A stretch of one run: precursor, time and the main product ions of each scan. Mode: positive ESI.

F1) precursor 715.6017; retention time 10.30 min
-----
209.0804   100.0%
235.1327   100.0%
489.3682   90.1%
291.2003   82.8%
516.8585   81.5%
466.8584   79.0%
132.9919   77.8%
376.9026   76.5%
713.5575   75.3%
226.9564   71.6%
477.3555   66.7%
459.3661   60.5%
615.5264   60.5%
139.0297   58.0%
378.9009   58.0%
193.1222   56.8%
515.4408   56.8%
559.4364   56.8%
-----

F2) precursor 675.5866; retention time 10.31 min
-----
419.3558   100.0%
265.9642   96.6%
476.3779   66.9%
673.5041   65.2%
473.3779   63.6%
673.5499   63.6%
420.3388   55.1%
446.3782   53.4%
447.4228   53.4%
277.2104   50.8%
151.0766   50.0%
641.3947   49.1%
405.3300   48.3%
389.2491   47.5%
129.9855   44.1%
445.4190   44.1%
493.4612   43.2%
559.5005   42.4%
-----

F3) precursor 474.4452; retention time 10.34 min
-----
172.1168   100.0%
442.4083   71.4%
202.9849   54.7%
375.2028   54.7%
472.3279   54.7%
426.3927   53.6%
116.0462   51.2%
471.3245   51.2%
398.8565   47.6%
288.0505   46.4%
345.8088   45.2%
270.9735   44.0%
109.0944   42.8%
471.3580   42.8%
319.0255   41.7%
472.1834   41.7%
314.8735   40.5%
405.2110   40.5%
-----

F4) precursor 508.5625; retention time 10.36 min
-----
506.5451   100.0%
179.1793   83.1%
377.1896   83.1%
122.0998   80.5%
158.9744   76.6%
116.0534   71.4%
268.2906   71.4%
256.2779   70.1%
257.2812   70.1%
254.2795   68.8%
169.1646   67.5%
382.3078   67.5%
371.1516   64.9%
505.2506   63.6%
435.2621   62.3%
366.3638   59.7%
140.0777   58.4%
463.3864   58.4%
-----

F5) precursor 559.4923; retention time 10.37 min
-----
557.4855   100.0%
559.4998   75.8%
240.9179   58.0%
380.8683   49.2%
382.8445   47.6%
433.3603   46.0%
470.8116   46.0%
357.1464   45.1%
149.0533   44.3%
241.9309   41.1%
262.9214   39.5%
331.8881   39.5%
308.9088   38.7%
158.9612   37.1%
291.2386   37.1%
526.2183   37.1%
419.3451   34.7%
461.3983   34.7%
-----

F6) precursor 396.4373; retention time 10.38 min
-----
144.1380   100.0%
284.2988   75.8%
162.9773   59.3%
242.2571   57.1%
145.1375   56.0%
172.1677   56.0%
174.9386   54.9%
228.2370   54.9%
129.0960   50.5%
142.1237   49.5%
236.0891   49.5%
331.1536   49.5%
263.1314   48.4%
283.2898   48.4%
173.1843   47.3%
190.9822   47.3%
394.3309   47.3%
278.9063   45.1%
-----

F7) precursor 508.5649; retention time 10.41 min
-----
256.2748   100.0%
121.1067   83.3%
293.1458   78.2%
105.1093   75.6%
153.1399   75.6%
372.1756   70.5%
270.3246   65.4%
506.5903   65.4%
226.9593   61.5%
158.9640   60.2%
263.1670   60.2%
489.3523   57.7%
491.5186   57.7%
267.7507   55.1%
197.0806   53.8%
229.0007   53.8%
238.8866   53.8%
487.8141   53.8%
-----

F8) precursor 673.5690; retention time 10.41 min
-----
671.5642   100.0%
446.3700   55.2%
545.4930   40.0%
671.6027   40.0%
402.9425   38.2%
419.3489   38.2%
561.4648   37.6%
445.3430   36.4%
420.3593   35.8%
598.7963   35.8%
640.9509   35.8%
222.1506   33.9%
362.9512   33.3%
537.1624   33.3%
315.0936   32.1%
193.1232   30.9%
242.8146   30.9%
329.1812   29.1%
-----

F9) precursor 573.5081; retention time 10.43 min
-----
571.5008   100.0%
527.4814   58.1%
445.3613   40.6%
500.4456   27.2%
557.4360   26.8%
155.0055   24.5%
570.4948   24.1%
528.4764   23.7%
292.0674   23.2%
191.0990   21.4%
374.3302   21.4%
433.3878   21.4%
515.3922   21.0%
571.4343   21.0%
160.0813   20.5%
247.1774   20.5%
308.9053   20.5%
241.2059   20.1%
-----

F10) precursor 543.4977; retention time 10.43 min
-----
153.0930   100.0%
283.3264   100.0%
293.1319   100.0%
256.9179   92.7%
226.9485   90.9%
313.2959   90.9%
473.3867   90.9%
326.2295   89.1%
120.9907   87.3%
341.1596   83.6%
508.2811   83.6%
412.9088   81.8%
319.2005   80.0%
459.3723   78.2%
121.1110   76.4%
473.3434   76.4%
476.4370   76.4%
265.1443   74.5%
-----

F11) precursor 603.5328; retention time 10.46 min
-----
601.4949   100.0%
603.5392   95.0%
601.5398   39.9%
543.4595   30.3%
601.6240   28.9%
557.4697   28.4%
391.1943   27.1%
226.9546   26.1%
522.6157   25.2%
203.1011   23.9%
122.0973   23.4%
237.1005   23.4%
169.0970   22.5%
403.3281   22.0%
489.3987   21.1%
221.1256   20.6%
489.3592   20.6%
503.4679   20.6%
-----

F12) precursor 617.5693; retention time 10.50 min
-----
615.5209   100.0%
615.4467   28.9%
431.3586   18.9%
601.4804   17.2%
207.1381   15.8%
430.8367   15.5%
599.4780   13.8%
445.3515   13.5%
188.9011   12.9%
547.5031   12.9%
613.5837   12.9%
179.0665   12.6%
194.9969   12.6%
230.9212   12.6%
410.9369   12.6%
533.4278   12.6%
320.8559   12.3%
362.3011   12.3%
-----

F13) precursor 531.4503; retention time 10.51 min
-----
529.4109   100.0%
528.4229   32.4%
298.9763   30.6%
459.3096   30.6%
270.2956   29.5%
528.1874   27.7%
484.7252   26.0%
282.3015   25.4%
308.9138   25.4%
433.3454   25.4%
475.3669   25.4%
301.9229   24.9%
386.1873   24.3%
500.3659   24.3%
252.1298   23.7%
499.4546   23.7%
527.2420   23.7%
177.0898   22.5%
-----

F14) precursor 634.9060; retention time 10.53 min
-----
226.9523   100.0%
158.9681   30.5%
475.4129   20.9%
333.2826   19.6%
474.3884   17.6%
319.2591   16.8%
228.9542   16.3%
159.0834   15.5%
181.0704   14.8%
631.5405   14.8%
164.1180   14.0%
347.3034   14.0%
377.3347   14.0%
240.9115   13.5%
405.3302   13.5%
417.3425   13.5%
462.3748   13.2%
632.5325   13.0%
-----

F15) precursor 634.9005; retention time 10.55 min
-----
226.9514   100.0%
158.9665   31.1%
431.3572   20.1%
137.0609   19.6%
319.2600   18.3%
631.5856   17.8%
631.4957   17.1%
476.4237   15.8%
228.9552   13.9%
403.3091   13.7%
239.0891   12.3%
264.2191   12.3%
164.1188   12.1%
235.1712   12.1%
291.2285   11.9%
459.3677   11.9%
461.3959   11.9%
615.5502   11.9%
-----

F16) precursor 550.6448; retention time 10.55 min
-----
282.3081   100.0%
283.3196   94.5%
268.2989   85.7%
254.2842   82.4%
251.2312   78.0%
548.5200   78.0%
547.4332   76.9%
485.0901   71.4%
547.4716   70.3%
548.6270   67.0%
362.2540   62.7%
169.1569   61.5%
221.1113   60.4%
281.2251   60.4%
548.8646   60.4%
111.1142   59.3%
488.3624   59.3%
157.0867   58.2%
-----

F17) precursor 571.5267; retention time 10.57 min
-----
569.5006   100.0%
527.4738   98.9%
528.4919   83.0%
527.4636   76.6%
321.2422   68.1%
364.8846   65.9%
501.4003   62.8%
151.0753   56.4%
169.1179   56.4%
449.3022   54.3%
513.5698   54.3%
122.0930   52.1%
534.1101   51.1%
240.9524   50.0%
255.2884   50.0%
462.8211   50.0%
158.9680   48.9%
227.0965   47.9%
-----

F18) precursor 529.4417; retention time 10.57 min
-----
527.3207   100.0%
527.4015   71.8%
329.2453   69.4%
283.3192   67.1%
372.2782   62.4%
243.2168   57.7%
335.1375   57.7%
342.2740   54.1%
226.9545   53.0%
140.1388   50.6%
297.2784   50.6%
243.9460   49.4%
526.5062   49.4%
158.9611   48.3%
323.1765   47.1%
466.3438   47.1%
500.4483   47.1%
486.4086   45.9%
-----

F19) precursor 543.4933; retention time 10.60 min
-----
540.3597   100.0%
134.9976   75.7%
541.1268   62.6%
499.3797   53.3%
541.1105   50.5%
541.3884   48.6%
461.3938   46.7%
255.2844   45.8%
503.5426   43.0%
235.1691   42.1%
494.5391   42.1%
509.2965   42.1%
305.1621   41.1%
279.1472   40.2%
321.1342   40.2%
312.2535   38.3%
205.0405   37.4%
289.1645   37.4%
-----

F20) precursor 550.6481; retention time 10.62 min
-----
282.3146   100.0%
254.2842   71.7%
464.5123   67.9%
230.9302   66.9%
447.3485   60.3%
481.2554   55.6%
460.3209   51.9%
531.4285   49.0%
448.3715   48.1%
548.5945   46.2%
415.2737   44.3%
187.1130   43.4%
289.2526   43.4%
313.2240   43.4%
123.0965   42.4%
336.2585   42.4%
315.1941   41.5%
384.2915   41.5%
-----

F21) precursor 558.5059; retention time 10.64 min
-----
555.2985   100.0%
240.9234   94.4%
468.4057   80.3%
556.6268   77.5%
240.9319   76.1%
498.3632   69.0%
391.2331   67.6%
226.9551   63.4%
525.4596   63.4%
298.9110   61.9%
305.2701   61.9%
341.9151   61.9%
218.9281   60.6%
515.4762   59.2%
242.9217   57.7%
141.0697   56.3%
524.3481   56.3%
556.5612   56.3%
-----

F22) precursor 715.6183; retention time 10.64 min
-----
466.8672   100.0%
713.5750   89.3%
158.9581   81.7%
226.9472   73.1%
431.3402   73.1%
571.5091   68.8%
229.2041   66.7%
405.8911   65.6%
531.4268   64.5%
425.2188   61.3%
193.0835   59.1%
459.3688   58.1%
534.8654   54.8%
242.9283   52.7%
577.4387   52.7%
534.9270   51.6%
578.4484   51.6%
602.4818   51.6%
-----

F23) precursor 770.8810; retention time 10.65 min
-----
362.9284   100.0%
226.9497   87.5%
294.9291   49.7%
223.1373   29.8%
362.9985   29.3%
486.3328   27.8%
400.2907   27.2%
430.9266   27.2%
295.9388   26.2%
329.2552   26.2%
431.3867   26.2%
703.6440   26.2%
368.7487   25.7%
343.2472   24.6%
543.4911   24.6%
221.1105   23.6%
399.3048   23.6%
459.3490   23.6%
-----

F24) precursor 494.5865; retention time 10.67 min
-----
158.9624   100.0%
492.5456   74.7%
492.5375   67.1%
492.5935   46.5%
242.9281   31.8%
478.4251   31.8%
261.9384   30.6%
200.2098   30.0%
226.9550   30.0%
242.2840   28.8%
200.1873   28.3%
357.1638   28.3%
291.1870   27.6%
256.2610   25.3%
377.2581   25.3%
163.0833   24.7%
165.1643   24.7%
226.9823   24.1%
-----

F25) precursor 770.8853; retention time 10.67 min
-----
226.9486   100.0%
362.9202   68.7%
430.9130   27.0%
158.9665   25.5%
768.6683   23.0%
194.9957   21.9%
767.6681   20.9%
703.3652   20.1%
687.5724   19.8%
544.4969   19.4%
568.7955   18.7%
108.1246   18.0%
131.0001   18.0%
295.9630   18.0%
463.4108   17.6%
193.1003   17.3%
357.1774   17.3%
473.4067   16.9%
-----

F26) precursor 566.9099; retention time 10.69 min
-----
226.9489   100.0%
158.9649   52.1%
254.2871   26.7%
283.3268   26.7%
227.0210   24.8%
153.0849   20.6%
385.2588   17.7%
282.3189   16.7%
463.4103   16.7%
397.1384   16.4%
227.9556   16.1%
238.1483   16.1%
280.1615   16.1%
371.1655   15.8%
308.1287   15.4%
239.0882   15.1%
324.8577   15.1%
464.8924   15.1%
-----

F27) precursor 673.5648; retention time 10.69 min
-----
673.5740   100.0%
445.3618   77.1%
671.5999   57.1%
671.5465   53.7%
417.3265   51.4%
263.2552   42.3%
319.2665   41.1%
543.4661   37.1%
587.4802   37.1%
670.6044   37.1%
671.3842   37.1%
265.9576   36.0%
446.3683   34.9%
559.4402   34.3%
413.2666   33.2%
656.5413   32.0%
447.3923   30.3%
139.0390   29.2%
-----

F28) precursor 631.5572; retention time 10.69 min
-----
226.9510   100.0%
629.5350   75.5%
158.9606   38.8%
629.6119   29.5%
129.9711   24.8%
629.4494   24.5%
503.4097   24.1%
233.2432   23.0%
233.1460   21.9%
543.3613   21.2%
305.2492   20.5%
335.2785   20.1%
445.3643   19.8%
554.6162   19.4%
629.4696   19.4%
235.1753   18.7%
557.4526   18.7%
223.7852   18.3%
-----

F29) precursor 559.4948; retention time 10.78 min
-----
557.4642   100.0%
557.4824   90.4%
557.4519   52.7%
557.5917   50.7%
234.1521   39.7%
308.9078   39.7%
132.9920   39.0%
490.4677   39.0%
242.1385   38.3%
496.2485   38.3%
387.2480   36.3%
226.9539   35.6%
130.1549   34.2%
216.9256   34.2%
542.4444   34.2%
557.4034   33.6%
135.0001   32.9%
316.8875   32.2%
-----

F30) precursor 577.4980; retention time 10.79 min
-----
575.4559   100.0%
501.3951   84.8%
487.3786   77.7%
473.3539   75.6%
574.5186   65.5%
474.3611   60.9%
254.2814   59.9%
321.2380   59.4%
515.4168   56.8%
431.3549   53.8%
575.5392   50.2%
577.4960   44.2%
475.3831   39.6%
417.3268   37.6%
282.3086   35.5%
559.4546   35.5%
502.4011   34.5%
319.2586   33.0%
-----

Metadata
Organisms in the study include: Acropora yongei, Pocillopora damicornis, Bryopsis, Halimeda
Acquired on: maXis
Method: maXis instrument
Study: coral-algae laboratory interaction experiments
Keywords: coral, algae
Repository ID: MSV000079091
